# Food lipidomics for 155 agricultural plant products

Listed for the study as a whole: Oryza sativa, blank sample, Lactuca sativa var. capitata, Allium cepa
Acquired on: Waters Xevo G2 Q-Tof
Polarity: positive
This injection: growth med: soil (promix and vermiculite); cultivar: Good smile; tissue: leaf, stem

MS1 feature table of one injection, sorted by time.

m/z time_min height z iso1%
257.228 4.32 9.6e2 - -
806.573 4.32 8.7e2 - -
712.486 4.32 8.2e2 - -
826.606 4.32 6.7e2 - -
391.286 4.32 5.8e2 - -
815.566 4.32 5.4e2 - -
788.528 4.32 5.0e2 - -
241.159 4.32 3.9e2 - -
882.674 4.36 1.3e3 - -
715.514 4.36 1.2e3 - -
1527.126 4.36 9.6e2 - -
552.436 4.36 8.9e2 - -
903.567 4.36 8.2e2 - -
551.427 4.39 1.4e3 - -
620.533 4.45 1.4e3 - -
601.524 4.45 6.0e2 - -
602.517 4.45 5.2e2 - -
840.637 4.49 7.7e2 - -
690.476 4.52 4.3e2 - -
457.842 4.56 1.5e3 2 71
646.549 4.56 8.7e2 - -
466.345 4.56 7.2e2 - -
149.929 4.56 6.5e2 - -
702.563 4.56 5.7e2 - -
825.633 4.59 1.5e3 1 34
170.128 4.59 5.2e2 - -
190.958 4.62 6.6e2 - -
583.512 4.62 3.8e2 - -
771.561 4.64 1.3e3 - -
945.563 4.64 9.9e2 - -
963.586 4.64 5.3e2 - -
792.583 4.64 3.7e2 - -
577.520 4.64 3.4e2 - -
595.512 4.66 5.3e2 - -
779.524 4.68 9.7e2 - -
786.748 4.68 4.0e2 - -
815.624 4.71 1.0e3 - -
690.498 4.75 1.3e3 - -
465.847 4.75 7.7e2 - -
691.510 4.75 4.7e2 - -
466.340 4.75 4.3e2 - -
118.089 4.75 4.0e2 - -
430.379 4.78 1.5e3 - -
816.560 4.78 1.2e3 - -
910.692 4.78 1.1e3 - -
622.548 4.78 9.9e2 - -
623.548 4.78 8.0e2 - -
906.500 4.78 6.8e2 - -
842.627 4.78 6.7e2 - -
839.653 4.78 4.2e2 - -
965.594 4.78 3.7e2 - -
806.564 4.78 3.7e2 - -
575.501 4.81 9.4e2 - -
843.669 4.81 8.4e2 - -
190.961 4.81 5.4e2 - -
811.615 4.81 3.1e2 - -
391.285 4.85 1.3e3 - -
339.290 4.85 6.3e2 - -
748.599 4.85 3.8e2 - -
445.357 4.88 1.2e3 - -
842.680 4.88 5.1e2 - -
597.512 4.88 4.5e2 - -
715.525 4.88 4.4e2 - -
779.633 4.91 1.2e3 - -
903.567 4.91 1.1e3 - -
378.331 4.91 3.4e2 - -
169.135 4.91 3.3e2 - -
897.677 4.94 1.1e3 - -
448.841 4.94 7.2e2 - -
906.496 4.94 7.0e2 - -
661.558 4.94 6.5e2 - -
550.486 4.96 5.4e2 - -
660.575 4.96 5.0e2 - -
714.512 4.98 1.1e3 - -
873.632 4.98 6.2e2 - -
869.651 4.98 4.0e2 - -
924.702 4.99 1.4e3 - -
391.279 4.99 9.8e2 - -
561.490 4.99 9.1e2 - -
871.634 5.01 8.5e2 - -
802.612 5.01 3.7e2 - -
171.148 5.01 3.3e2 - -
689.501 5.01 3.1e2 - -
688.515 5.03 4.9e2 - -
569.433 5.07 1.0e3 - -
701.410 5.07 5.3e2 - -
856.597 5.07 5.1e2 - -
207.156 5.07 3.3e2 - -
624.561 5.10 1.1e3 - -
957.560 5.10 9.1e2 - -
826.647 5.10 6.6e2 1 54
715.508 5.10 4.9e2 - -
569.423 5.13 4.9e2 - -
149.029 5.13 4.2e2 - -
910.698 5.13 3.6e2 - -
865.542 5.15 1.0e3 - -
188.959 5.15 5.2e2 - -
1340.307 5.21 1.5e3 - -
615.248 5.21 7.4e2 - -
1000.744 5.21 4.8e2 - -
893.801 5.23 1.2e3 - -
895.204 5.23 6.3e2 - -
893.925 5.24 1.0e3 - -
895.826 5.24 5.0e2 - -
925.542 5.28 5.6e2 - -
568.426 5.30 9.0e2 - -
870.685 5.30 7.5e2 - -
800.623 5.30 5.4e2 - -
940.523 5.30 4.8e2 1 55
313.263 5.30 4.1e2 - -
981.524 5.30 3.5e2 - -
783.578 5.33 1.1e3 - -
597.424 5.33 7.7e2 - -
188.958 5.33 7.5e2 - -
716.502 5.33 4.9e2 - -
816.582 5.33 4.0e2 - -
842.652 5.35 1.3e3 - -
778.538 5.35 1.2e3 1 44
714.511 5.35 1.1e3 - -
788.614 5.35 9.3e2 - -
808.670 5.38 1.3e3 - -
190.958 5.38 8.8e2 - -
595.531 5.38 8.7e2 - -
757.542 5.38 6.5e2 - -
712.499 5.38 6.3e2 - -
933.596 5.38 4.6e2 - -
690.494 5.41 1.0e3 - -
896.699 5.41 8.5e2 - -
170.132 5.41 8.3e2 - -
149.024 5.41 5.1e2 - -
748.617 5.44 1.5e3 - -
786.681 5.44 1.0e3 - -
203.181 5.44 7.8e2 - -
460.372 5.44 5.2e2 - -
885.698 5.44 3.4e2 - -
578.520 5.47 1.0e3 - -
813.636 5.47 1.0e3 - -
597.433 5.47 9.4e2 - -
993.785 5.47 7.8e2 - -
688.494 5.47 6.1e2 - -
899.641 5.47 5.7e2 - -
691.524 5.47 3.7e2 - -
813.603 5.50 1.2e3 - -
903.559 5.50 8.1e2 - -
710.466 5.50 3.3e2 - -
434.824 5.50 3.3e2 - -
341.300 5.54 1.0e3 - -
788.609 5.57 4.8e2 - -
780.570 5.59 1.5e3 - -
604.537 5.59 1.0e3 - -
713.500 5.59 4.5e2 - -
909.507 5.59 4.2e2 - -
829.674 5.62 1.4e3 - -
915.532 5.62 1.1e3 - -
712.486 5.62 1.1e3 - -
716.527 5.62 9.1e2 - -
568.427 5.62 8.5e2 - -
844.578 5.62 8.1e2 - -
395.369 5.62 7.4e2 - -
149.027 5.62 7.0e2 - -
575.512 5.62 3.8e2 - -
338.342 5.62 3.3e2 - -
784.589 5.65 9.8e2 1 51
715.511 5.65 5.3e2 - -
813.615 5.65 3.2e2 - -
859.616 5.67 1.2e3 - -
575.499 5.67 8.3e2 - -
1192.850 5.67 3.7e2 - -
1002.767 5.69 1.2e3 1 82
868.698 5.69 6.4e2 - -
901.732 5.69 3.8e2 - -
788.619 5.69 3.3e2 - -
760.577 5.72 1.3e3 - -
147.932 5.72 8.7e2 - -
804.663 5.72 6.1e2 - -
875.730 5.75 1.4e3 - -
842.522 5.75 5.7e2 - -
664.613 5.75 4.9e2 - -
673.480 5.75 3.8e2 - -
886.683 5.75 3.3e2 - -
778.524 5.78 1.2e3 - -
781.533 5.78 6.5e2 - -
1004.750 5.78 5.0e2 - -
844.597 5.81 1.3e3 - -
817.642 5.81 1.1e3 - -
759.549 5.81 1.1e3 - -
691.510 5.81 1.0e3 - -
903.556 5.81 7.6e2 1 47
429.371 5.81 5.6e2 - -
627.568 5.81 5.5e2 - -
773.660 5.81 5.2e2 - -
761.584 5.81 4.4e2 - -
837.646 5.81 3.9e2 - -
870.634 5.83 1.1e3 - -
781.574 5.83 5.8e2 - -
896.708 5.83 5.4e2 - -
787.608 5.83 5.3e2 - -
936.598 5.85 7.7e2 - -
170.128 5.85 7.2e2 - -
565.522 5.89 1.0e3 - -
640.588 5.89 9.8e2 - -
582.537 5.89 9.0e2 - -
688.614 5.89 4.4e2 - -
884.649 5.89 3.8e2 - -
171.150 5.89 3.5e2 - -
897.629 5.91 6.4e2 - -
118.088 5.91 5.7e2 - -
710.497 5.91 4.8e2 - -
861.657 5.93 1.6e3 - -
858.624 5.93 1.5e3 - -
407.278 5.93 1.3e3 - -
535.513 5.93 6.9e2 - -
908.510 5.93 5.6e2 - -
912.736 5.93 5.1e2 - -
697.490 5.93 4.5e2 - -
884.728 5.93 4.1e2 - -
841.660 5.96 1.1e3 - -
839.669 5.96 8.8e2 - -
536.440 5.96 6.5e2 - -
858.596 5.96 5.1e2 - -
599.490 5.96 4.8e2 - -
692.523 5.96 3.4e2 - -
448.831 5.98 9.3e2 - -
577.515 5.98 6.4e2 - -
980.765 5.98 6.0e2 - -
855.695 5.98 4.6e2 - -
338.346 5.98 3.6e2 - -
597.493 5.98 3.2e2 - -
1002.767 6.01 1.2e3 - -
886.656 6.01 6.2e2 - -
787.594 6.01 6.0e2 - -
378.329 6.01 5.9e2 - -
715.524 6.01 4.9e2 - -
507.478 6.01 4.2e2 - -
167.035 6.01 3.4e2 - -
761.602 6.01 3.4e2 - -
363.270 6.04 1.1e3 - -
606.541 6.04 1.1e3 - -
845.703 6.04 9.1e2 - -
716.518 6.04 7.3e2 - -
571.442 6.04 6.2e2 - -
692.505 6.04 4.6e2 - -
871.170 6.08 7.7e2 - -
894.562 6.11 1.5e3 - -
593.275 6.11 1.4e3 - -
1055.788 6.11 1.2e3 - -
712.473 6.11 9.7e2 - -
876.576 6.11 6.8e2 - -
1055.815 6.11 6.3e2 - -
887.639 6.11 3.3e2 - -
765.633 6.14 5.1e2 - -
766.635 6.14 4.7e2 - -
118.085 6.14 3.5e2 - -
712.489 6.17 1.3e3 - -
165.126 6.17 1.2e3 - -
823.669 6.17 6.4e2 - -
688.485 6.20 7.0e2 - -
757.565 6.20 6.8e2 - -
190.953 6.20 6.7e2 - -
1458.964 6.20 3.1e2 - -
147.929 6.23 7.8e2 - -
739.695 6.23 3.2e2 - -
903.751 6.25 3.1e2 - -
691.499 6.27 7.3e2 - -
713.478 6.27 4.2e2 - -
695.458 6.27 3.9e2 - -
873.700 6.30 1.2e3 - -
882.685 6.30 1.2e3 - -
785.583 6.30 6.2e2 - -
845.605 6.30 3.2e2 - -
727.564 6.33 8.9e2 1 53
895.529 6.33 7.0e2 - -
785.621 6.33 5.6e2 - -
857.660 6.33 5.4e2 - -
1032.818 6.33 4.6e2 - -
597.467 6.33 3.1e2 - -
745.592 6.34 1.5e3 - -
713.677 6.34 1.3e3 - -
782.560 6.34 9.4e2 - -
715.505 6.34 8.8e2 - -
778.547 6.34 7.9e2 - -
840.652 6.34 7.3e2 - -
169.135 6.34 5.0e2 - -
737.483 6.34 3.9e2 - -
535.426 6.36 1.3e3 - -
846.723 6.37 1.0e3 - -
149.931 6.37 8.0e2 - -
1056.811 6.37 7.3e2 - -
149.027 6.37 6.7e2 - -
799.648 6.37 4.3e2 - -
1444.945 6.37 3.6e2 - -
929.744 6.37 3.5e2 - -
756.551 6.39 1.2e3 1 58
759.574 6.39 7.7e2 1 44
1045.743 6.39 4.9e2 - -
691.522 6.39 4.5e2 1 57
781.571 6.39 4.0e2 - -
787.606 6.39 3.6e2 - -
716.532 6.41 6.7e2 - -
586.572 6.41 5.6e2 - -
461.381 6.41 4.9e2 - -
169.130 6.41 4.6e2 - -
171.151 6.41 4.3e2 - -
784.669 6.41 4.3e2 - -
896.691 6.41 3.9e2 - -
894.540 6.43 1.2e3 - -
1460.967 6.43 1.2e3 1 95
536.431 6.43 4.6e2 - -
429.368 6.43 3.8e2 - -
847.709 6.45 6.2e2 - -
886.743 6.45 5.8e2 - -
781.553 6.46 6.2e2 - -
897.708 6.46 6.1e2 - -
461.371 6.46 6.0e2 - -
749.617 6.48 9.3e2 - -
778.531 6.48 9.1e2 - -
575.486 6.48 4.4e2 - -
689.496 6.48 3.3e2 - -
147.933 6.49 7.8e2 - -
581.429 6.49 7.2e2 - -
885.672 6.49 5.7e2 - -
871.466 6.49 3.8e2 - -
687.611 6.49 3.4e2 - -
708.639 6.49 3.3e2 - -
279.168 6.49 3.2e2 - -
692.507 6.49 3.1e2 - -
749.626 6.51 1.4e3 - -
829.715 6.51 1.3e3 1 54
873.641 6.51 8.5e2 - -
747.608 6.51 8.4e2 - -
859.706 6.51 8.3e2 - -
907.522 6.51 3.8e2 - -
784.582 6.51 3.5e2 - -
607.567 6.53 1.3e3 - -
896.709 6.53 1.1e3 - -
829.683 6.53 7.1e2 - -
696.633 6.53 6.0e2 - -
824.692 6.53 3.1e2 - -
830.693 6.54 1.1e3 - -
621.560 6.54 6.3e2 - -
648.604 6.54 3.7e2 - -
736.683 6.54 3.5e2 - -
715.529 6.54 3.4e2 - -
1443.932 6.54 3.2e2 - -
170.125 6.55 9.1e2 - -
578.555 6.55 9.0e2 - -
680.613 6.55 8.8e2 - -
129.101 6.55 6.8e2 - -
1440.046 6.55 4.7e2 - -
1097.021 6.57 1.2e3 - -
696.669 6.57 8.1e2 - -
1117.000 6.57 7.3e2 - -
869.663 6.57 3.4e2 - -
843.687 6.57 3.3e2 - -
659.579 6.57 3.1e2 - -
691.512 6.59 9.0e2 - -
783.640 6.59 8.2e2 - -
128.107 6.59 4.7e2 - -
1038.810 6.59 3.2e2 - -
620.560 6.60 1.1e3 - -
756.542 6.60 8.6e2 - -
1076.839 6.60 5.1e2 1 66
169.137 6.60 4.9e2 - -
548.425 6.60 4.4e2 - -
874.502 6.60 3.1e2 - -
712.476 6.60 9.0e2 - -
1446.954 6.60 5.9e2 - -
715.510 6.60 5.8e2 - -
697.691 6.60 5.4e2 - -
696.698 6.60 5.0e2 - -
779.541 6.60 4.4e2 - -
419.304 6.60 3.2e2 - -
125.104 6.60 3.1e2 - -
397.383 6.61 7.3e2 - -
1461.952 6.61 6.8e2 - -
882.675 6.61 4.3e2 - -
599.493 6.61 4.1e2 - -
1033.823 6.61 4.1e2 - -
171.152 6.61 3.4e2 - -
149.933 6.62 8.4e2 - -
862.751 6.62 8.3e2 - -
688.482 6.62 8.1e2 - -
716.522 6.62 7.8e2 - -
1440.010 6.62 6.0e2 - -
881.641 6.62 5.8e2 - -
874.708 6.62 5.1e2 - -
897.735 6.62 4.6e2 - -
279.165 6.62 3.1e2 - -
553.545 6.63 6.1e2 - -
1464.987 6.64 1.2e3 1 50
697.468 6.64 3.2e2 - -
760.577 6.65 6.3e2 - -
865.693 6.65 4.9e2 - -
786.593 6.65 4.3e2 - -
554.553 6.66 5.0e2 - -
882.689 6.66 3.7e2 - -
708.691 6.67 5.6e2 - -
907.509 6.67 4.6e2 - -
691.505 6.67 4.1e2 - -
858.616 6.67 3.8e2 - -
